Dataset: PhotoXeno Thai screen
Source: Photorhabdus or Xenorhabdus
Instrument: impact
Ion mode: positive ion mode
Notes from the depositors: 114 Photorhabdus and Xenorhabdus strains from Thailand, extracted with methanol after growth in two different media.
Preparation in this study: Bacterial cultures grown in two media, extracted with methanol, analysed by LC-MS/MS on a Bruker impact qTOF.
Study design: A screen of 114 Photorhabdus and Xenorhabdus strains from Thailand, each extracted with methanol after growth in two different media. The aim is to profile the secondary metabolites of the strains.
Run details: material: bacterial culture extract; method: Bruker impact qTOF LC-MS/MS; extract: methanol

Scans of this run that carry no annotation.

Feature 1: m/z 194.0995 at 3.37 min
98.0592, 7; 100.0738, 8; 105.0685, 11; 106.0635, 7; 107.0107, 6; 107.0484, 11
108.0419, 10; 109.0259, 11; 110.0341, 10; 115.0530, 10; 117.0680, 8; 119.0342, 7
120.0797, 15; 121.0500, 11; 121.0746, 7; 132.0795, 5; 133.0626, 9; 134.0960, 6
135.0293, 12; 135.0913, 13; 136.0370, 11; 147.0534, 17; 149.0450, 100; 149.0703, 6
150.0517, 43; 150.0911, 16; 154.0718, 5; 162.0782, 10; 163.0862, 25; 164.0560, 16
164.1062, 27; 167.0563, 6; 179.0793, 14; 191.0860, 12; 191.1181, 8; 194.1035, 54

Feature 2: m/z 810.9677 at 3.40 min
126.0540, 6; 128.0699, 7; 138.0543, 22; 146.0812, 3; 168.0655, 17; 170.0813, 41
171.0843, 4; 186.0756, 4; 188.0916, 100; 189.0947, 9; 204.0867, 13; 218.0663, 14
236.0763, 3; 405.1501, 11; 406.1527, 2; 421.1461, 21; 422.1486, 4; 423.1593, 8
608.2295, 36; 608.7315, 3; 609.2325, 11; 610.2349, 2; 810.9702, 7

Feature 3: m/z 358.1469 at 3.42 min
110.0697, 100; 111.0737, 13; 122.0831, 11; 129.1014, 58; 130.0499, 11; 130.0658, 9
131.0486, 21; 134.9796, 10; 139.0840, 10; 141.0137, 10; 147.0784, 11; 155.0466, 12
155.0702, 10; 166.0602, 14; 171.0230, 11; 181.0482, 10; 195.1473, 10; 197.0131, 12
203.0491, 13; 203.0884, 10; 205.1069, 10; 207.1239, 16; 215.0234, 10; 220.0885, 59
221.0926, 23; 225.1031, 11; 235.0698, 9; 235.1184, 42; 241.0766, 10; 253.1547, 25
257.0654, 9; 271.1213, 10; 275.1397, 9; 281.1099, 9; 300.1199, 10; 325.1310, 9

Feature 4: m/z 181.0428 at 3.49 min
95.0478, 8; 96.0130, 8; 97.9678, 25; 100.9333, 8; 101.0022, 28; 103.0533, 15
105.0445, 14; 107.0565, 25; 108.0751, 7; 109.0721, 15; 112.0640, 8; 113.0702, 7
114.0901, 10; 115.0529, 14; 116.9438, 10; 117.0688, 9; 118.0639, 14; 118.9428, 7
119.0593, 18; 120.0802, 17; 121.0758, 36; 122.0823, 19; 123.0458, 9; 132.0650, 10
133.0755, 11; 134.0992, 8; 135.0909, 100; 136.0754, 11; 136.1027, 19; 137.1053, 7
139.0508, 7; 162.0476, 8; 163.0840, 9; 179.0800, 10; 179.1165, 8; 179.1549, 9

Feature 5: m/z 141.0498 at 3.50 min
95.0481, 100; 105.0424, 8; 114.0545, 13; 114.9882, 14; 116.0031, 14; 116.9030, 17
117.0678, 11; 117.1038, 14; 117.1488, 17; 120.0401, 10; 123.0438, 5; 123.0864, 10
128.0527, 25

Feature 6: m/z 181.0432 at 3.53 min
97.0725, 9; 97.9683, 34; 101.0013, 51; 103.0523, 18; 106.0649, 25; 106.9986, 7
107.0596, 37; 108.0659, 23; 109.0731, 20; 110.0772, 7; 114.0454, 7; 115.0514, 14
117.0680, 14; 120.0790, 37; 121.0761, 38; 122.0832, 48; 123.0897, 11; 124.0413, 9
126.9664, 8; 127.0861, 7; 132.0442, 11; 134.0919, 7; 135.0905, 100; 136.0745, 12
136.0971, 43; 137.1046, 8; 138.0868, 8; 141.0724, 10; 146.0682, 8; 150.0906, 7
152.9710, 8; 161.9155, 7; 163.0851, 16; 164.1077, 7; 169.0566, 7; 179.1547, 11

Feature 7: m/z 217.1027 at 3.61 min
99.0431, 23; 101.0582, 30; 102.9294, 7; 103.0527, 8; 107.0471, 4; 111.0431, 100
112.0463, 17; 113.0595, 27; 115.0530, 11; 116.0566, 4; 117.0557, 18; 117.0703, 5
118.0633, 19; 120.0424, 6; 120.0800, 8; 127.0751, 12; 128.0615, 11; 129.0547, 4
129.0703, 13; 130.0657, 10; 132.0826, 7; 134.9567, 4; 137.0598, 6; 143.0712, 10
144.0818, 9; 146.0585, 6; 147.0651, 4; 155.0697, 61; 156.0787, 22; 173.0808, 29
173.1059, 4; 189.0714, 4; 191.0855, 28; 192.0915, 10; 202.0869, 4; 214.0576, 4

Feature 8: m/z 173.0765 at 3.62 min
97.9660, 18; 101.0026, 17; 101.0586, 94; 102.0609, 14; 104.0341, 20; 106.9988, 40
107.0480, 23; 111.0441, 66; 113.0184, 20; 113.0585, 43; 115.0546, 80; 116.0048, 21
117.0687, 70; 117.9402, 15; 120.0439, 15; 121.0268, 15; 121.0738, 31; 127.0519, 23
128.0608, 75; 129.0664, 32; 130.0677, 43; 131.0009, 21; 131.0726, 22; 132.0449, 33
137.0567, 18; 141.0527, 17; 142.0528, 25; 144.0805, 20; 146.0845, 18; 154.0517, 17
155.0684, 62; 156.0794, 21; 157.0789, 25; 158.0841, 100; 161.0475, 17; 161.1040, 17

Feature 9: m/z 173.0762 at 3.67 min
96.0775, 4; 99.0436, 21; 100.9516, 3; 101.0585, 89; 102.0613, 6; 103.0524, 3
104.0088, 3; 104.0539, 5; 105.0376, 3; 106.0647, 7; 108.0679, 3; 110.0877, 3
111.0430, 100; 112.0517, 4; 113.0586, 36; 114.0520, 4; 114.0636, 5; 117.0691, 5
118.0622, 3; 120.0685, 4; 127.0743, 16; 128.0600, 11; 129.0699, 7; 132.0423, 6
132.0792, 4; 137.0591, 10; 144.0813, 5; 145.0647, 3; 153.0445, 3; 154.0661, 5
155.0699, 41; 156.0758, 6; 157.0724, 4; 158.0837, 11; 159.0868, 4; 160.0767, 4

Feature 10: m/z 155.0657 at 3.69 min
95.0484, 16; 96.0692, 6; 97.0098, 17; 97.9929, 7; 99.0434, 26; 100.9902, 9
103.0528, 29; 104.0541, 6; 105.0136, 5; 105.0434, 32; 106.9771, 6; 107.0479, 100
108.0521, 17; 109.0880, 7; 110.0175, 7; 111.0429, 21; 111.0810, 5; 112.0513, 6
113.0589, 52; 114.9674, 7; 116.0463, 6; 116.9916, 8; 122.0816, 7; 123.0775, 7
125.0056, 11; 127.0738, 13; 127.9542, 7; 128.0610, 21; 129.0766, 7; 130.0661, 5
134.0045, 8; 137.1066, 9; 143.0727, 12; 144.0773, 7; 145.0711, 6; 152.0157, 82

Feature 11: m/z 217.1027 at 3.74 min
99.0430, 13; 101.0586, 30; 102.0626, 2; 111.0431, 100; 112.0465, 4; 113.0587, 19
117.0564, 3; 127.0750, 13; 129.0537, 2; 130.0640, 3; 137.0597, 5; 155.0697, 67
156.0740, 6; 171.0912, 2; 173.0805, 32; 174.0838, 4; 191.0855, 3

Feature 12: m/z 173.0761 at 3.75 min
95.0499, 3; 99.0432, 16; 101.0586, 86; 102.0377, 3; 104.0483, 4; 105.0430, 4
105.0698, 3; 106.0748, 3; 106.9969, 3; 107.0449, 3; 111.0426, 100; 113.0591, 19
114.0615, 7; 114.0887, 3; 115.0526, 14; 117.0576, 5; 117.0690, 8; 118.0645, 7
120.9938, 6; 127.0751, 17; 128.0619, 24; 129.0660, 7; 130.0645, 5; 130.9672, 3
131.0618, 4; 132.0424, 4; 132.0809, 3; 134.9817, 3; 137.0101, 3; 137.0588, 5
154.0645, 6; 155.0698, 48; 156.0810, 3; 157.0811, 3; 158.0843, 14; 163.0259, 4

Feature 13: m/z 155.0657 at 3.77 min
95.0500, 9; 95.0646, 2; 96.0038, 3; 98.9477, 3; 99.0435, 16; 100.0227, 3
100.9905, 7; 103.0525, 20; 105.0437, 28; 106.0412, 3; 107.0481, 100; 108.0502, 19
111.0425, 13; 113.0038, 2; 113.0585, 19; 114.0434, 2; 116.9585, 2; 117.0571, 5
121.0752, 4; 123.0488, 3; 124.1010, 3; 127.0028, 2; 127.0762, 2; 128.0610, 9
129.0674, 3; 131.0479, 4; 135.0906, 2; 136.0112, 3; 140.0498, 2; 143.0002, 3
143.0735, 8; 145.9515, 4; 152.0880, 5; 155.0687, 17

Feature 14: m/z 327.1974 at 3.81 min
95.0488, 15; 96.0793, 17; 106.0634, 15; 107.0466, 15; 116.0688, 31; 116.9622, 18
120.0792, 100; 126.0568, 17; 127.0392, 17; 130.0621, 14; 132.0106, 18; 132.0606, 16
132.0793, 16; 133.0855, 60; 135.0922, 30; 136.0415, 17; 146.0571, 13; 149.0684, 21
155.0623, 17; 158.0885, 18; 160.9911, 17; 166.0864, 15; 167.0584, 44; 167.1153, 20
168.0303, 15; 175.0331, 16; 177.1124, 25; 186.0015, 16; 187.1444, 20; 193.0965, 17
195.0747, 23; 203.0712, 13; 228.1573, 13; 237.1613, 13; 264.1372, 18; 289.0376, 35

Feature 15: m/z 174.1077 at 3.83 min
99.0425, 16; 100.9909, 2; 101.0586, 81; 102.0617, 8; 103.0549, 2; 105.0453, 2
106.0650, 3; 111.0430, 100; 112.0473, 6; 113.0593, 25; 114.0600, 2; 115.0733, 4
117.0690, 3; 127.0744, 12; 128.0496, 3; 128.0606, 4; 128.1064, 89; 129.0541, 2
129.1092, 8; 130.0643, 3; 132.1009, 67; 133.1063, 5; 137.0602, 3; 155.0703, 33
156.0742, 3; 158.0852, 10; 159.0779, 2; 174.1097, 2

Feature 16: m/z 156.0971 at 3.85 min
95.0499, 15; 95.0845, 8; 97.9949, 9; 99.0430, 76; 100.0463, 11; 100.1127, 13
100.9902, 30; 102.0470, 15; 103.0527, 45; 103.0947, 10; 105.0301, 8; 105.0453, 20
106.9867, 6; 107.0471, 33; 111.0446, 13; 113.0591, 100; 114.0902, 8; 115.0562, 8
117.0544, 21; 121.0735, 8; 127.0540, 15; 127.0744, 17; 128.0607, 15; 128.1061, 21
131.0826, 8; 131.0982, 8; 131.1224, 7; 132.0820, 9; 134.9792, 15; 137.0643, 14
138.0621, 6; 139.0529, 8; 142.0641, 10; 143.0725, 45; 145.0034, 9; 146.0116, 6

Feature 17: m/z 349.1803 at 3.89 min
128.1062, 100; 129.1096, 10; 132.1012, 36; 133.1045, 3; 156.1015, 11; 174.1125, 18
349.1833, 13

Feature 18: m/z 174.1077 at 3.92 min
97.0636, 5; 99.0300, 3; 101.0590, 3; 111.0446, 4; 115.0753, 3; 128.0592, 3
128.1066, 99; 129.1097, 10; 130.0646, 5; 131.0703, 3; 132.1010, 100; 133.1037, 9
155.0673, 3; 158.0834, 15; 161.0448, 3

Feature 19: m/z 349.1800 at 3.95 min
128.1062, 100; 129.1096, 10; 132.1012, 38; 133.1044, 3; 156.1014, 11; 174.1124, 19
175.1156, 2

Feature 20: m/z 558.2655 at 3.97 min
97.9905, 3; 166.0537, 4; 168.0696, 9; 184.0653, 2; 186.0795, 2; 212.0590, 69
213.0620, 7; 230.0698, 39; 231.0724, 4; 248.0803, 10; 272.0804, 7; 290.0905, 3
297.1492, 8; 315.1592, 5; 343.1548, 4; 385.1638, 100; 386.1675, 16; 387.1679, 3
403.1747, 44; 404.1776, 8

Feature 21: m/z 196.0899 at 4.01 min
97.9895, 11; 98.0580, 24; 105.0700, 28; 106.0460, 12; 106.0743, 13; 107.0471, 36
108.0665, 24; 108.0802, 19; 111.0527, 12; 115.0531, 17; 116.0564, 11; 120.0804, 26
121.0811, 13; 122.0593, 27; 122.0988, 31; 123.0907, 19; 128.0488, 18; 131.0730, 13
133.0661, 22; 135.0415, 26; 136.0781, 13; 136.0959, 12; 136.1113, 26; 140.0387, 11
142.0664, 18; 148.1097, 11; 150.0916, 37; 153.0646, 13; 154.0705, 21; 164.1078, 100
167.0860, 13; 176.1069, 19; 178.0341, 13; 182.0825, 11; 191.0856, 19; 192.0886, 14

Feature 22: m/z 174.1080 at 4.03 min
96.0869, 2; 101.0027, 4; 104.0485, 2; 105.0331, 3; 106.0665, 4; 113.0334, 3
115.0535, 9; 116.0578, 3; 117.0554, 4; 117.0681, 5; 118.0639, 4; 120.0678, 3
120.0823, 2; 123.0908, 3; 126.0459, 2; 128.0598, 12; 128.1065, 88; 129.0695, 8
129.1096, 13; 130.0678, 2; 132.0427, 4; 132.0791, 5; 132.1011, 100; 133.0469, 2
133.0846, 2; 133.1056, 9; 142.0638, 3; 155.0599, 2

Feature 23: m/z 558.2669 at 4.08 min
116.0678, 7; 144.0791, 6; 156.1012, 7; 162.0756, 10; 168.0694, 27; 184.0663, 10
186.0794, 9; 212.0600, 66; 213.0608, 6; 219.1176, 6; 230.0692, 48; 235.1098, 9
248.0817, 13; 262.1140, 6; 267.0645, 7; 272.0797, 11; 274.1091, 7; 285.1099, 9
286.1479, 9; 290.0860, 5; 303.1183, 12; 304.1200, 17; 305.1387, 10; 307.0499, 6
307.1634, 6; 310.1312, 11; 317.1371, 5; 344.1817, 9; 385.1646, 100; 385.2185, 5
386.1700, 19; 387.1647, 6; 400.1365, 6; 403.1765, 55; 468.2845, 5; 473.2142, 5

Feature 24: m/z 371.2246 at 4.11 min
122.0262, 7; 128.1059, 2; 133.0854, 21; 134.0263, 12; 136.0602, 5; 143.0393, 3
148.0616, 2; 162.0768, 5; 174.1105, 2; 177.1103, 4; 186.0761, 5; 188.0920, 2
196.0942, 100; 197.0978, 13; 198.0709, 2; 212.0585, 3; 216.0829, 2; 275.1173, 3

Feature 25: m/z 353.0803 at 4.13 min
101.9998, 9; 114.0890, 7; 116.0692, 8; 120.0105, 35; 120.0798, 10; 122.0261, 28
128.1058, 21; 129.1082, 12; 130.0649, 7; 130.0843, 6; 131.0484, 8; 131.9735, 7
133.1061, 6; 134.0596, 6; 134.0978, 7; 134.9562, 8; 137.0717, 7; 141.0634, 6
142.9751, 7; 144.0788, 16; 146.0587, 9; 148.0080, 8; 150.0906, 7; 151.9836, 17
153.9990, 10; 157.0631, 9; 160.0279, 15; 162.0778, 9; 163.0878, 8; 168.0332, 17
177.9999, 12; 204.0697, 28; 232.0634, 100; 241.0327, 8; 274.1017, 6; 351.1789, 7

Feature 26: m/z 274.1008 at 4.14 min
97.0758, 10; 97.9894, 31; 100.0724, 9; 103.0525, 18; 105.0675, 23; 107.0473, 17
111.0434, 35; 114.0898, 21; 114.1021, 39; 118.0668, 15; 120.0807, 12; 124.0387, 9
129.0686, 16; 134.0959, 9; 142.0932, 14; 155.0681, 25; 156.0781, 15; 159.0908, 8
171.1474, 17; 173.0805, 44; 176.0815, 8; 182.0958, 10; 184.0763, 15; 185.1668, 10
188.1766, 14; 191.0275, 10; 193.1330, 11; 196.0954, 100; 197.1279, 9; 202.0972, 10
209.1077, 59; 210.1104, 12; 212.0603, 10; 213.1694, 12; 255.1127, 22; 256.1151, 8

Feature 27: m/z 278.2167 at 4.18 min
103.0529, 4; 105.0341, 4; 111.0431, 10; 114.0911, 28; 129.0689, 4; 131.1293, 4
142.0876, 11; 155.0706, 7; 171.1496, 7; 173.0811, 22; 185.1647, 19; 188.1764, 3
191.0288, 4; 191.0851, 4; 192.0931, 41; 192.9951, 4; 193.0977, 6; 196.0946, 7
197.0966, 4; 199.1449, 4; 202.0787, 4; 202.1225, 3; 203.0857, 13; 204.0910, 6
205.1015, 19; 206.1042, 4; 212.0602, 3; 213.1671, 18; 217.1064, 6; 220.0883, 100
221.0919, 17; 230.1971, 20; 231.0815, 4; 235.1114, 14; 262.1432, 13; 263.1069, 3

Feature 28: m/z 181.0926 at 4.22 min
95.0480, 3; 95.0588, 3; 98.0192, 3; 101.0185, 3; 103.0529, 10; 104.0599, 2
105.0437, 2; 107.0600, 16; 108.0671, 6; 109.0746, 3; 112.0166, 3; 112.0760, 3
115.0523, 8; 116.0563, 4; 117.0681, 3; 119.0622, 4; 120.0676, 35; 121.0750, 73
122.0822, 37; 123.0901, 5; 125.0666, 2; 133.0761, 4; 135.0911, 100; 136.0983, 37
136.1220, 3; 137.1052, 8; 140.0585, 2; 151.0500, 3; 163.0859, 11; 164.0895, 2
165.0621, 3; 166.0750, 3; 179.1542, 4

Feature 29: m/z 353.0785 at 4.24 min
95.0584, 13; 98.0191, 50; 103.0110, 86; 103.0526, 33; 104.0523, 12; 105.0691, 76
107.0239, 23; 112.0170, 100; 114.0911, 29; 120.0100, 43; 121.0225, 90; 121.0649, 18
122.0259, 22; 128.1060, 20; 130.0266, 42; 130.0642, 13; 148.0059, 18; 150.0899, 12
151.9816, 21; 155.0434, 37; 157.0667, 12; 159.0120, 43; 163.0349, 36; 164.0486, 26
177.0224, 39; 181.0441, 36; 186.0442, 56; 189.0523, 41; 195.0488, 14; 204.0678, 16
205.0168, 25; 209.0386, 13; 223.0282, 18; 232.0632, 79; 233.0672, 14; 241.0294, 13

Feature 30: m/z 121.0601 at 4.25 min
95.0458, 35; 96.0524, 13; 102.0444, 26; 103.0537, 100; 104.0570, 21; 105.0425, 19
106.0635, 9; 115.0539, 8; 117.0688, 12

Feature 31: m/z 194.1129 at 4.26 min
103.0534, 3; 105.0688, 15; 115.0533, 32; 116.0572, 3; 117.0690, 100; 118.0723, 9
134.0959, 14; 152.1062, 11; 176.1068, 3

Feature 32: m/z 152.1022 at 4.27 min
95.0207, 4; 95.0472, 14; 95.9926, 3; 100.9455, 5; 101.0117, 5; 102.0458, 7
103.0532, 100; 104.0572, 26; 105.0447, 27; 105.0687, 31; 106.0441, 5; 106.0714, 5
107.0462, 6; 107.0580, 5; 107.0855, 4; 111.0458, 3; 115.0528, 11; 116.0579, 3
117.0675, 26; 118.0617, 4; 118.9678, 4; 121.0216, 4; 121.0606, 5; 121.0759, 6
122.0837, 4; 123.0559, 4; 123.0926, 5; 124.1103, 4; 128.0605, 4; 131.0564, 5
133.0632, 7; 135.0789, 4; 136.0151, 4; 136.0987, 3; 137.0154, 3; 145.0262, 4

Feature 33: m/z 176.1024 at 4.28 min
95.0594, 2; 98.9682, 2; 101.0053, 2; 103.0513, 9; 105.0686, 3; 107.0598, 3
115.0532, 72; 116.0593, 7; 117.0694, 100; 118.0713, 11; 119.0592, 4; 120.0689, 7
121.0759, 14; 122.0835, 5; 125.0702, 3; 128.0604, 7; 129.0684, 4; 130.0650, 9
131.0602, 3; 132.0412, 2; 134.0953, 18; 135.0911, 23; 135.1217, 2; 136.0989, 8
137.1058, 3; 142.0528, 13; 155.0621, 3; 157.0756, 23; 159.0122, 6; 163.0898, 2
166.0737, 2

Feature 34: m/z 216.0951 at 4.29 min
98.0956, 23; 99.0621, 11; 100.0745, 13; 101.9983, 22; 103.0528, 63; 103.0679, 12
105.0398, 15; 105.0681, 41; 106.0032, 12; 110.0583, 16; 114.0899, 14; 115.0527, 22
117.0560, 22; 118.0640, 12; 120.0802, 29; 128.0595, 18; 129.0690, 66; 132.0430, 12
132.0806, 19; 136.0917, 12; 140.0496, 14; 143.0712, 19; 144.0860, 13; 146.0598, 13
146.0942, 15; 156.0801, 17; 158.0678, 11; 165.0681, 12; 167.0618, 24; 173.0375, 27
174.9843, 22; 189.0699, 41; 190.0755, 18; 191.0860, 100; 192.0898, 19; 192.9960, 36

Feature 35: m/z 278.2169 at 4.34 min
100.1111, 13; 103.0524, 2; 105.0328, 2; 114.0904, 66; 115.0547, 2; 115.0945, 3
120.0795, 2; 121.0635, 3; 129.0687, 4; 131.1288, 2; 134.9555, 2; 142.0417, 2
142.0858, 21; 143.0885, 2; 171.1487, 2; 177.0663, 9; 185.1640, 3; 190.0790, 2
191.0270, 3; 191.0844, 5; 192.0930, 36; 192.9964, 3; 193.0970, 4; 203.0858, 12
204.0912, 5; 205.1005, 16; 206.1049, 3; 213.1626, 6; 219.0787, 4; 220.0881, 100
221.0917, 19; 230.1966, 7; 235.1115, 14; 236.1159, 2; 263.1069, 4

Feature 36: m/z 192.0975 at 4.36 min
103.0532, 6; 104.0491, 2; 105.0691, 25; 106.0674, 2; 107.0484, 2; 115.0532, 38
116.0561, 5; 117.0690, 100; 118.0714, 10; 119.0734, 3; 120.0798, 5; 125.0939, 2
129.0692, 2; 130.0645, 3; 132.0802, 5; 133.0642, 12; 134.0473, 2; 134.0692, 2
134.0957, 18; 136.1111, 2; 150.0909, 7; 152.1069, 8; 155.0600, 4; 163.0863, 15
164.1072, 12; 176.1074, 3

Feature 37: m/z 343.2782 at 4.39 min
95.0593, 15; 99.0913, 17; 112.0754, 21; 114.0910, 33; 118.0662, 17; 120.0813, 14
122.0940, 15; 126.0529, 18; 128.1086, 15; 129.1007, 21; 130.0843, 22; 131.0482, 30
132.0665, 25; 132.0797, 19; 133.0308, 17; 133.0664, 27; 134.9559, 45; 135.0909, 14
142.0857, 24; 142.9903, 16; 146.0624, 15; 150.0568, 16; 150.0991, 19; 154.0856, 17
156.0797, 45; 157.0624, 19; 159.0904, 16; 163.0811, 16; 167.0793, 18; 168.0835, 16
174.0938, 18; 196.0753, 100; 197.0780, 21; 202.0835, 24; 205.0974, 20; 209.1071, 20

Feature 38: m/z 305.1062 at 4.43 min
97.0752, 11; 98.0943, 13; 99.0924, 16; 103.0524, 14; 104.0516, 10; 105.0686, 20
114.0899, 33; 116.1055, 11; 118.0650, 25; 120.0795, 11; 121.0282, 14; 123.0554, 12
128.1061, 17; 129.0687, 15; 129.1000, 15; 130.0653, 12; 132.0449, 12; 133.0662, 14
133.0754, 21; 134.0599, 15; 135.0925, 12; 136.9733, 33; 146.0614, 11; 156.0786, 14
158.0612, 18; 160.0885, 18; 174.0550, 12; 174.1015, 12; 181.1319, 18; 184.0740, 11
186.0914, 14; 202.0872, 18; 207.1138, 11; 245.1265, 11; 262.1537, 25; 305.1097, 100

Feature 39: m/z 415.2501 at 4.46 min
95.0592, 11; 97.1006, 3; 114.0897, 2; 115.0529, 2; 120.0799, 100; 121.0837, 7
127.0748, 4; 129.0690, 27; 131.0495, 2; 132.0809, 2; 133.0644, 4; 133.0855, 32
134.0900, 2; 145.0646, 4; 149.0225, 3; 150.0912, 2; 157.0646, 6; 162.0913, 27
163.0933, 2; 166.0862, 52; 167.0905, 4; 174.0915, 3; 175.0758, 5; 177.1121, 6
179.1175, 9; 189.0934, 6; 190.0868, 4; 192.1006, 3; 208.0967, 13; 209.0998, 2
239.1022, 2

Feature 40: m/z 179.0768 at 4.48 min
95.0469, 16; 101.0027, 24; 103.0531, 32; 105.0442, 12; 105.0673, 27; 106.0409, 33
107.0467, 25; 108.0802, 11; 109.0517, 10; 110.9758, 11; 114.0449, 12; 115.0527, 99
116.0612, 23; 117.0560, 42; 117.0700, 26; 118.0631, 30; 119.0466, 12; 120.0799, 22
121.0638, 15; 121.0899, 11; 122.0356, 11; 122.0584, 10; 122.0794, 13; 128.0617, 15
129.0685, 11; 130.0638, 27; 132.0798, 21; 133.0876, 100; 134.0615, 16; 134.0836, 11
134.0963, 12; 135.0906, 20; 136.0399, 13; 159.0087, 10; 164.0136, 12; 164.1047, 10
